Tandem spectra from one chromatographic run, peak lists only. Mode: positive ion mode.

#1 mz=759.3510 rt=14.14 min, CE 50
[483.2946, 90]
[497.6147, 96]
[503.7823, 96]
[513.3729, 92]
[560.9069, 92]
[593.3176, 100]
[595.0558, 99]
[632.5745, 92]
[633.3919, 100]
[643.7239, 93]

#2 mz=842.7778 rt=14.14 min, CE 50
[542.2861, 100]

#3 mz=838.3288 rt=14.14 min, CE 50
[91.0540, 57]
[110.0711, 100]
[201.8869, 56]
[563.4285, 60]

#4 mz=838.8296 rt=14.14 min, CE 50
[110.0713, 100]
[120.0803, 62]
[129.1023, 46]
[376.4425, 47]

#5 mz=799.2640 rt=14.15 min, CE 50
[823.4116, 84]
[835.3096, 79]
[1114.5518, 100]

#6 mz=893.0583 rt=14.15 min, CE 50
[889.4115, 100]
[891.1918, 99]

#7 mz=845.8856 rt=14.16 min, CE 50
[447.5583, 97]
[563.0752, 100]

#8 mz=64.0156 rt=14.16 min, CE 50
[40.5681, 66]
[40.6445, 69]
[43.7587, 87]
[49.7952, 89]
[57.0044, 89]
[58.3948, 100]

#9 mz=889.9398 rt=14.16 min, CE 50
[588.1606, 100]

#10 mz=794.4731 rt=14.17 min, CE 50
[90.3096, 61]
[118.9543, 64]
[212.2102, 63]
[228.4232, 100]
[606.3476, 58]

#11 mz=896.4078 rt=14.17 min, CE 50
[867.4916, 100]

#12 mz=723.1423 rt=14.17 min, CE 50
[84.0808, 89]
[86.0962, 83]
[110.0714, 100]
[171.8044, 30]
[214.9256, 38]
[396.7244, 35]

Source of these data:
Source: Homo sapiens (uninfected)
Acquired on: Thermo Orbitrap Exploris 240
Material: red blood cells
Treatment: vehicle (DMSO)
Time: 12 h
Health: uninfected
Run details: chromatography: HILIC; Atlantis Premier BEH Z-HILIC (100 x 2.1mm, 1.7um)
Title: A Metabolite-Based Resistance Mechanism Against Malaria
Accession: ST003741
